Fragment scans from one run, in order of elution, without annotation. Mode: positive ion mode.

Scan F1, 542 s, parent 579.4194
134.9790 48
189.1350 52
207.1035 81
245.0624 46
308.8915 80
459.3106 80
477.3215 353
477.4081 60
478.3222 232
561.4120 57
562.4142 52
576.3800 46
577.3911 67
579.4229 999

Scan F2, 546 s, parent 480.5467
125.0991 67
180.9806 81
185.1354 81
261.2637 69
327.9097 110
369.4122 70
404.2007 67
413.2577 69
437.2478 126
438.2515 113
442.3817 72
443.2707 76
477.7812 75
480.5475 999

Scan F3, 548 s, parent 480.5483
185.0950 74
261.1610 72
275.2038 74
277.0723 87
287.2144 79
345.1411 76
350.8995 74
380.4336 78
437.1984 97
437.2733 85
441.3013 110
445.3676 81
478.2734 91
480.5489 999

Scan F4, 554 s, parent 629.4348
226.9479 127
365.2329 124
441.1895 99
462.3344 99
513.4196 97
541.3889 174
545.3647 96
583.3893 172
584.3915 202
611.4276 105
626.3558 97
627.3224 97
627.4175 167
629.4411 999

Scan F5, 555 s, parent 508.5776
109.0983 72
137.1331 57
141.9572 55
163.1102 55
176.0244 73
251.1784 74
256.2600 109
256.3110 63
288.9217 105
346.8140 74
473.4713 62
491.1681 57
500.7548 61
508.5795 999

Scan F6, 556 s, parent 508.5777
119.0852 73
194.1076 65
215.0255 62
226.9564 117
237.1913 62
256.2635 70
284.2861 70
306.8905 65
327.2040 82
421.2177 73
438.2602 64
441.2944 76
487.6593 71
508.5807 999

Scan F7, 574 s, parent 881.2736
116.0567 158
172.1158 136
200.9591 49
226.9538 62
268.0210 85
270.0372 49
469.2917 55
471.1025 999
472.1033 390
473.1024 780
474.1039 168
475.1004 118
476.0917 80
751.9648 54

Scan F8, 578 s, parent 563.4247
173.0741 16
226.9517 40
227.1600 18
254.1423 17
279.2311 19
311.2162 26
316.2978 19
362.9273 27
430.9224 34
526.5482 18
533.0623 17
561.3137 17
561.3937 31
563.4271 999

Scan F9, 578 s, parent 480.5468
147.1179 39
151.1524 41
214.1127 41
228.2772 40
235.2028 34
242.2834 46
289.0314 39
314.2835 41
315.1591 38
394.4489 34
400.9181 53
438.3345 38
478.4467 34
480.5489 999

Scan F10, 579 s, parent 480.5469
129.9900 59
144.0754 58
229.2677 49
242.2817 59
244.2839 48
251.2950 52
256.2949 53
309.1151 60
341.0598 60
344.9965 47
425.2871 52
431.2385 48
464.5322 55
480.5482 999

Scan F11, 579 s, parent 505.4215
157.1293 538
165.1243 516
179.1459 911
179.1805 692
217.1975 769
219.1540 494
233.1533 560
235.2029 999
243.1219 494
299.1336 571
300.9607 483
320.8733 538
385.2033 483
503.2777 868

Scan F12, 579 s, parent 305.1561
149.0191 101
218.9125 95
266.1925 82
303.1209 93
303.1540 76
303.1814 82
305.1583 999

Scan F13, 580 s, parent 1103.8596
158.9633 44
204.1382 55
226.9555 69
227.9477 54
404.1646 40
449.9062 42
559.6699 39
563.4271 999
564.4301 388
565.4272 143
566.8802 39
571.3979 50
697.4402 49
803.7641 44

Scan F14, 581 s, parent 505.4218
109.0651 460
158.9634 404
177.1618 500
197.0076 357
225.9172 357
236.2094 476
253.2202 341
256.2597 349
257.2984 428
311.2079 428
366.2825 349
367.3155 999
422.2026 404
437.2399 738

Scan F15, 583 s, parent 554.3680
199.1279 84
243.1749 62
250.1419 55
276.1885 63
402.8018 72
543.3757 73
544.3883 64
551.3536 178
551.5055 65
551.6326 63
551.8411 57
551.8917 83
552.3714 116
554.3704 999

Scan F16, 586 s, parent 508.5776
206.1337 40
226.9564 37
273.9506 42
284.2915 40
354.1917 39
385.2662 35
439.2232 43
450.5128 38
453.7903 41
460.2104 39
471.1184 35
506.2839 43
506.5705 36
508.5794 999

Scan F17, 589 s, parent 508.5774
133.0850 28
144.0755 31
199.1335 27
210.1101 27
256.2636 39
257.2719 26
284.3050 27
336.7626 29
453.1713 27
474.8105 27
505.2932 26
506.4718 29
506.5756 35
508.5806 999

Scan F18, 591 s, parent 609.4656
169.0863 41
245.1713 48
247.1354 44
281.1718 53
321.2372 62
333.9595 43
401.9273 70
404.9294 48
427.2679 49
492.5496 45
513.4152 46
606.4201 42
606.4735 54
609.4676 999

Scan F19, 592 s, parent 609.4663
149.8804 47
155.0705 37
177.1114 39
215.1101 42
243.9389 47
283.1544 44
310.2360 46
321.2337 55
547.2769 67
576.8859 49
592.8082 45
607.2805 51
607.4441 39
609.4703 999

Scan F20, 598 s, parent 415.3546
107.0833 82
127.1080 99
157.0916 93
165.1675 93
211.1454 106
215.0511 90
271.2061 84
274.2594 90
282.9560 84
290.0368 108
303.9436 84
311.2877 84
413.3283 97
415.3560 999

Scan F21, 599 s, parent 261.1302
201.0531 37
258.2707 31
259.0791 107
259.1124 94
259.1579 51
259.2791 35
261.1317 999

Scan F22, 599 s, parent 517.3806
109.1064 102
132.0810 108
158.9556 113
183.2149 97
226.9470 111
233.1864 129
235.2119 104
284.1661 106
318.1693 104
320.8658 99
349.1784 108
441.3037 125
513.3197 108
517.3802 999

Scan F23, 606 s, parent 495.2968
158.9631 53
226.9532 112
241.8788 22
283.1530 24
294.9380 17
359.2200 17
362.9215 37
419.3073 20
437.2264 20
489.8067 21
492.5543 21
493.3078 30
493.5607 18
495.2988 999

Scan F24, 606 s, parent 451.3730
199.0011 55
199.0376 51
246.8034 52
247.8958 51
314.1245 55
315.0988 48
317.1228 46
324.2327 51
365.1209 47
369.2204 49
385.2492 52
413.2622 299
449.1910 46
451.3739 999

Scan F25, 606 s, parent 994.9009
226.9547 139
253.8851 104
320.8586 84
369.2434 75
449.1755 86
522.5961 999
523.5958 571
524.6001 136
547.2711 72
566.8806 107
788.8523 82
827.3608 82
991.6016 90
994.9084 160

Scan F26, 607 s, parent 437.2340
149.0261 84
157.0842 81
184.8902 72
191.0360 68
246.2378 89
300.9672 89
301.2123 82
321.8790 81
371.1580 63
433.7129 79
434.2950 79
435.2213 56
435.2749 70
437.2333 999

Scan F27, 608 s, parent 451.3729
134.9997 77
149.1285 68
158.9656 62
164.0215 78
197.1221 65
301.1370 63
337.8552 65
366.1529 62
386.2315 59
405.3661 62
413.2699 83
449.2852 78
449.3483 95
451.3760 999

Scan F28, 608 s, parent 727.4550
130.0851 94
184.8838 96
252.8705 108
271.1544 113
320.8670 100
374.8911 94
407.2957 123
435.1823 96
435.2321 104
445.2329 94
589.8657 121
661.8048 96
707.9445 128
727.4564 999

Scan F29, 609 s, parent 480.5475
165.0884 51
184.8943 55
248.9027 39
256.3011 41
257.2993 71
263.1132 47
329.2007 48
339.0446 52
343.1245 36
399.2539 37
413.2653 46
435.2438 48
477.3237 37
480.5493 999

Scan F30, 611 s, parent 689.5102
158.9643 133
201.1094 80
271.0751 88
280.8876 79
381.3492 91
442.8708 90
461.2386 80
478.3416 86
513.8110 77
552.1190 86
601.3805 79
686.5148 88
686.5965 93
689.5135 999

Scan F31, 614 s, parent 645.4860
152.0515 101
158.9619 81
226.9511 257
247.1317 93
249.1915 93
260.8999 79
262.9065 85
315.0811 81
442.8918 113
567.3841 91
643.3730 168
643.4535 81
643.9141 95
645.4874 999

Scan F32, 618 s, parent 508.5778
216.9236 42
226.9516 46
256.2663 102
256.3028 78
284.2975 47
286.3111 69
306.8973 39
364.2703 39
413.2012 41
427.2927 40
439.3439 45
441.3024 39
505.3318 59
508.5822 999

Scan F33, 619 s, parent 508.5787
133.0826 44
155.1175 56
200.0978 47
204.0927 49
226.9519 47
227.1230 47
243.9387 45
256.2618 45
270.3134 47
414.7721 45
444.1750 54
465.1672 54
492.5448 52
508.5790 999

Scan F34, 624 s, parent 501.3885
151.0963 81
158.9624 230
159.9712 71
163.9909 76
182.8977 79
216.7683 78
226.9529 614
265.9654 111
362.9229 157
364.9429 76
458.9338 79
499.2997 97
499.3616 90
501.3897 999

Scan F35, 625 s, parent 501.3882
142.9715 71
158.9669 107
184.8903 101
205.1318 74
226.9526 646
228.9574 74
261.1254 76
294.9352 80
362.9294 92
365.0568 77
430.9160 85
437.2348 94
459.2967 92
501.3906 999

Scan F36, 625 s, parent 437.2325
173.0795 76
184.8918 86
217.0965 88
300.9707 73
327.8916 83
357.2617 83
371.1674 81
372.1715 69
393.3076 71
408.9882 90
435.2568 62
435.2917 62
435.3315 71
437.2349 999

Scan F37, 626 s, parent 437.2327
132.9929 87
167.0479 86
177.1085 80
213.0742 77
252.8848 78
285.0929 61
320.8640 87
351.1598 81
404.3163 71
434.2791 157
434.7624 80
435.2196 134
435.2783 77
437.2356 999

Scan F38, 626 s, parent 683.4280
200.9487 67
226.9552 120
240.9914 60
246.1005 59
362.9225 57
441.4525 61
546.8571 61
553.1956 59
566.4083 65
613.3347 87
634.4251 65
680.4130 65
681.4752 67
683.4320 999

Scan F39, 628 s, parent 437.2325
151.0350 81
184.9757 89
186.8943 99
253.8855 101
299.1956 87
366.2023 101
371.1624 81
375.1954 71
375.2725 97
434.2857 113
434.7504 78
435.2856 74
435.3162 85
437.2361 999

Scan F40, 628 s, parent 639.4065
150.1266 86
200.1006 107
226.9488 86
268.8977 93
283.2619 189
320.8662 103
409.2781 111
506.8567 93
569.3168 124
569.4111 93
570.3269 114
605.8801 105
637.4012 105
639.4100 999

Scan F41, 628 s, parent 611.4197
158.9633 138
239.0891 85
272.1941 76
286.0079 91
337.1356 143
371.1637 76
459.8940 88
472.8954 76
576.3869 76
608.3839 80
608.9555 76
609.2994 83
609.3492 81
611.4222 999

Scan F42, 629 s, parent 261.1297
133.9749 36
160.0919 28
171.0614 34
192.0223 37
259.0740 47
259.1156 28
259.1505 28
261.1324 999

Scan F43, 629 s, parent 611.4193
106.9511 86
135.0042 125
173.1500 122
227.9587 111
231.1035 90
247.1978 93
252.8901 79
283.2672 81
315.1946 81
576.3954 86
583.3579 90
609.0684 97
609.6825 109
611.4188 999

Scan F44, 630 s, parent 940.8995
123.0993 38
222.0775 36
226.9518 89
242.9357 38
265.9610 44
301.1886 37
361.2263 41
408.9479 44
462.8650 36
494.5630 79
522.5963 999
523.5977 462
524.6010 110
566.8920 41

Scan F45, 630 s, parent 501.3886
158.9657 19
226.9513 191
226.9860 14
320.8740 18
362.9290 17
375.2491 20
430.9148 17
437.1671 14
437.2420 14
441.2921 19
459.2452 14
468.2861 13
484.3897 14
501.3906 999

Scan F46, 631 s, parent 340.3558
44.9488 41
202.8604 42
231.0943 44
248.9436 47
268.3038 41
270.9673 60
287.2139 52
300.1845 56
322.1610 64
325.1797 56
327.2142 47
338.2630 32
340.3579 999

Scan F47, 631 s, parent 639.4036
112.0468 101
195.0539 118
200.9473 164
226.9552 151
268.9562 105
288.9164 99
325.0613 113
326.1962 111
501.3843 157
553.3098 139
569.3088 193
637.5245 139
637.8939 115
639.4081 999

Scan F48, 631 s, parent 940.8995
226.9477 99
264.9372 26
362.9280 39
420.8959 24
494.5634 37
495.5805 34
522.5971 999
522.6613 49
523.5984 369
524.6033 108
525.6132 25
589.3962 23
605.8964 24
803.8257 23

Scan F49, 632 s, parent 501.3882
158.9640 16
226.9518 183
227.9556 31
249.1105 50
265.9716 16
289.1313 20
294.9350 21
303.1588 23
311.2401 17
320.8618 19
375.2560 28
437.2369 17
493.8265 19
501.3914 999

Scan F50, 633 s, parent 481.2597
165.0938 62
245.8356 51
270.3128 71
289.0961 61
293.1813 59
311.1762 55
409.2381 52
409.4193 59
441.2975 999
442.3011 208
443.3033 55
478.2906 54
479.3141 70
481.2607 636

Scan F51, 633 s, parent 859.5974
226.9510 114
299.1166 60
388.8566 44
438.5001 55
439.5117 87
441.2973 999
442.2990 303
443.2966 108
444.3098 92
494.5600 140
592.8229 49
719.8507 52
728.8229 49
859.5997 50

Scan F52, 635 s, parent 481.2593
137.0609 57
195.1212 55
210.9796 57
226.8097 51
242.2852 59
359.9042 63
371.1707 69
397.7414 57
411.2419 61
441.2973 999
442.3012 252
443.3038 86
478.8179 66
481.2599 537

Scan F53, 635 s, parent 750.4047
158.9654 153
226.9526 236
257.0998 111
337.1037 111
405.3025 111
487.1939 115
507.8035 115
709.3846 999
710.3832 493
711.3734 431
712.3781 389
713.3699 119
746.8443 185
747.8514 236

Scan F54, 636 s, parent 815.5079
226.9533 346
252.8754 114
337.0988 103
387.1909 120
430.9069 272
441.2943 116
442.8849 114
450.9799 112
511.2942 110
522.6475 105
551.2936 103
555.4040 147
813.4827 136
815.5122 999

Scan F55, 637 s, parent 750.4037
145.9597 120
158.9648 116
226.9534 267
507.2123 100
566.8370 118
580.3881 100
676.8929 100
683.4366 107
709.3787 999
710.3807 730
711.3853 672
712.3889 214
713.3817 129
747.8665 154

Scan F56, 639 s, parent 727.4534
182.8947 102
186.8917 108
226.9571 192
252.8716 158
294.9285 89
352.8966 92
371.1778 94
519.4167 139
601.5135 96
657.3629 90
657.4701 100
685.4318 87
725.4717 108
727.4610 999

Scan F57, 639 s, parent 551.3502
129.9898 123
149.1333 116
165.0937 102
293.1096 114
298.3150 104
333.0363 94
424.2741 100
466.2755 98
481.2540 217
492.5479 98
508.5609 153
519.8341 94
549.3272 116
551.3544 999

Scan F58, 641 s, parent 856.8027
161.0223 23
226.9526 76
270.9770 24
315.1538 29
438.5025 360
439.5042 152
440.5017 26
441.2949 999
442.3004 294
443.2993 97
447.0566 21
483.3324 26
494.5647 53
498.8987 26

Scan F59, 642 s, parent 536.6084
122.0921 75
158.9633 85
184.0727 77
200.9545 124
257.2740 72
265.9527 72
308.3283 71
327.2540 75
397.2964 80
404.9417 71
453.7932 75
495.5663 87
500.7902 88
536.6083 999

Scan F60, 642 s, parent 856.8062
226.9504 83
294.9433 24
315.1575 25
438.5021 326
439.5038 143
440.5122 36
441.2962 999
442.2997 251
443.3004 31
494.5667 56
495.5739 28
853.4859 27
853.5891 30
854.6169 24

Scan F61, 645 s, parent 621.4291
175.9580 66
195.0998 72
209.0464 96
226.9543 153
265.9593 108
362.9160 71
464.5140 71
468.9469 68
617.3715 86
618.3113 75
618.4581 68
619.3715 165
619.4038 125
621.4292 999

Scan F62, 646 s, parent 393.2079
129.9877 53
158.9607 47
171.0096 69
187.0661 55
191.0943 66
226.9517 78
282.3079 48
298.3531 46
313.1667 47
357.6686 56
391.1945 68
391.2314 63
391.2821 76
393.2104 999

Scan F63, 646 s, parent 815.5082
123.9378 95
157.9289 91
158.9635 145
226.9474 120
362.9278 221
388.8490 93
395.3539 178
399.2310 93
441.2976 999
442.2976 244
456.8354 91
494.5663 184
683.4525 98
815.5132 539

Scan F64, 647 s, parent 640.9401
173.1556 87
200.9520 82
226.9504 173
229.1415 89
283.2589 127
320.0116 86
330.7453 84
372.1566 80
504.8476 95
504.9404 84
638.4018 127
639.2934 168
639.4073 999
640.9491 403

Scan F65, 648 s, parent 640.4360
226.9516 294
227.0708 158
283.2646 160
291.2190 142
439.9208 142
576.4105 179
594.7397 150
623.5266 139
637.3914 353
638.4443 334
638.6140 302
638.6804 158
638.9019 158
640.4306 999

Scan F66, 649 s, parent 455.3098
175.0146 70
201.0421 73
212.1575 80
230.2753 112
315.1594 73
321.8724 75
329.1542 87
352.2831 67
371.1625 83
385.2542 75
388.1542 75
437.3604 80
453.2892 155
455.3090 999

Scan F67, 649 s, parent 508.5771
121.0697 80
135.0945 73
247.0821 59
265.9718 64
306.8916 66
371.1560 85
441.2966 406
442.3011 73
443.3073 66
465.2961 64
476.2990 65
492.5562 120
506.2991 61
508.5797 999

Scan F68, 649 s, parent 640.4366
129.9845 110
176.9604 113
184.8918 96
215.1450 102
226.9542 190
283.2617 102
296.9107 96
362.9289 100
371.2392 96
469.9167 147
637.3725 102
637.4310 147
638.7048 98
640.4399 999

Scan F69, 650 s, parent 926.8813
121.9999 48
209.0498 49
226.9528 90
243.9419 45
430.9164 63
439.2020 45
441.2932 50
494.5655 999
495.5665 340
496.5710 81
509.5740 62
522.6002 195
523.5942 71
728.7791 57

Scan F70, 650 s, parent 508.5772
122.0993 73
199.0997 62
216.9294 64
259.1514 77
270.3094 61
329.3890 66
437.2343 108
438.2365 146
441.2988 595
442.3017 68
489.8325 62
506.3625 62
506.5561 133
508.5784 999

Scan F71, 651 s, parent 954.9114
186.1361 49
226.9502 186
344.2281 43
379.1069 43
407.1792 42
472.3590 51
520.5695 50
522.5970 999
523.5982 212
524.6008 78
536.6209 45
666.9293 43
770.8192 66
952.6398 52

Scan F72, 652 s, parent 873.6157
158.9650 141
226.9514 626
299.7094 117
342.2708 100
362.9264 176
383.1873 100
438.5022 336
441.2974 939
442.2963 389
455.3138 999
456.3204 252
494.5625 248
522.5907 156
524.8339 139

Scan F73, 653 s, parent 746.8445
166.1313 56
200.9555 50
226.9517 137
294.9393 67
323.2456 50
401.2061 51
430.9119 68
435.2079 55
542.9255 63
693.3539 55
709.3826 999
710.3860 436
711.3872 111
746.8486 178

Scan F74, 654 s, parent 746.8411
120.9867 50
158.9637 59
192.9147 50
226.9515 58
228.9610 43
522.5933 54
540.8984 56
654.3166 65
709.3810 999
710.3864 180
711.3816 224
743.4547 67
744.3908 44
746.8464 107

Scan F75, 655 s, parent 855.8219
226.9509 740
242.9238 160
313.1176 141
428.2853 150
438.4440 139
438.5038 640
439.5028 372
441.2965 999
442.3058 400
447.9023 132
494.5583 250
523.5960 141
583.8834 183
719.8552 134

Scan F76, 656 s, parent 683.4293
226.9519 231
270.9919 81
292.9669 78
320.8641 103
362.9186 76
419.2434 81
447.9041 111
491.2878 76
543.3946 115
549.3234 75
611.3950 76
613.3239 76
680.4124 75
683.4344 999

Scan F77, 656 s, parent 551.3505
142.0594 111
184.9300 131
204.9668 106
299.3579 109
345.1919 111
393.2176 111
401.9438 137
480.2736 111
481.2575 191
482.2667 148
492.5724 124
506.4500 117
549.4583 142
551.3518 999

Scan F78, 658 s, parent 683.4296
173.0823 85
174.9437 77
184.8920 90
226.9513 105
227.9710 92
281.9290 77
320.8560 78
396.9319 83
543.3998 108
546.1605 77
597.3188 118
613.3401 100
613.3943 92
683.4359 999

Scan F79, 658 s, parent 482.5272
109.1020 219
123.1171 108
225.2089 96
255.2926 102
265.9591 102
399.1953 96
417.3627 96
441.2979 429
442.2985 249
479.2490 104
479.2882 100
480.5488 621
480.7358 125
482.5295 999

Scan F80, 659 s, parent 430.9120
149.0233 118
155.0586 57
158.9636 117
226.9508 999
261.1243 58
312.3015 67
320.8693 60
386.9722 62
397.2272 65
399.3113 73
428.3147 90
429.1756 89
429.2713 97
429.3188 83

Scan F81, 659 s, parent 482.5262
232.1327 69
254.2851 126
255.2886 65
282.3218 62
312.0940 75
417.3228 82
441.1575 75
441.2975 543
442.3011 326
464.5157 148
479.2368 90
480.5464 141
480.7716 82
482.5295 999

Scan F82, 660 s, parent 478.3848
165.0124 369
239.2069 319
242.8621 297
254.2804 333
270.3112 319
290.1943 319
320.8601 362
391.2710 333
409.1627 355
409.3156 311
441.3009 999
464.5190 434
474.3175 362
476.7740 319

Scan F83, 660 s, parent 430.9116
149.0249 130
149.0514 84
158.9677 215
211.0063 83
226.9533 999
265.9601 74
266.9802 76
303.1343 89
305.0953 74
307.1951 76
312.2941 84
402.0249 92
429.3203 170
429.3758 76

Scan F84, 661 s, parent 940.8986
158.9656 43
226.9518 126
362.9276 97
430.9172 43
494.5652 52
495.5733 71
508.5845 67
509.5923 37
510.5652 60
521.5895 32
522.6002 999
523.6013 380
524.6060 128
527.2424 46

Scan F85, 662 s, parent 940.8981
226.9518 167
229.0720 30
265.9635 45
362.9269 82
494.5651 92
495.5621 32
509.5916 44
510.5674 39
522.5966 999
523.6002 394
524.6075 122
723.8715 34
770.8602 33
923.5100 36

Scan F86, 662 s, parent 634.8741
129.9912 121
158.9624 410
226.9534 999
242.1115 87
294.9439 198
350.8828 96
362.9253 566
430.9190 350
453.8325 92
457.3091 91
462.4843 89
498.9011 165
566.8890 92
618.4268 91

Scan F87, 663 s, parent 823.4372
125.9778 90
226.9526 91
343.2100 76
362.9322 109
403.0495 78
523.6121 82
524.6099 92
535.2695 602
536.2761 164
537.2897 84
671.3582 83
751.8253 101
820.6842 95
823.4431 999

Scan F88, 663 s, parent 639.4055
193.1162 66
207.0977 69
315.1878 68
362.9211 81
364.9316 69
405.2620 68
430.9166 69
553.3136 75
569.3192 189
569.4106 204
570.3000 96
570.4093 74
637.3899 92
639.4095 999

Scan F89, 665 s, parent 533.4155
129.9900 339
189.0202 369
226.9560 999
319.1294 291
343.2434 315
455.3479 285
517.2607 351
529.8152 327
530.5392 333
530.8339 285
531.3132 761
531.3509 945
531.3907 500
533.4185 696

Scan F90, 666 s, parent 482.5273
185.0106 10
243.9477 9
254.2813 33
255.2853 20
258.2745 13
282.3131 15
441.2961 78
442.2942 29
443.3191 10
464.5135 38
465.5283 12
479.3129 9
480.5169 48
482.5296 999

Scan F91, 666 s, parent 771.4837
158.9660 391
214.9987 85
226.9509 719
281.2047 112
363.3091 91
401.9385 115
430.9090 174
451.2278 135
498.8095 93
498.9007 386
566.8832 305
706.9266 91
769.4590 102
771.4859 999

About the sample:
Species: Cyanobacteria
Instrument: maXis
Preparation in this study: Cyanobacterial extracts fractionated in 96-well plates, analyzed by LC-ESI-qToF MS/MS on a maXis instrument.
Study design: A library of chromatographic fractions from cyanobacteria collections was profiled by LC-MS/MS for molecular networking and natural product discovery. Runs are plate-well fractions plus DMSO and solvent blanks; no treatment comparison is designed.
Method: LC-ESI-qToF MS/MS, maXis
Title: Cyanobacteria
Repository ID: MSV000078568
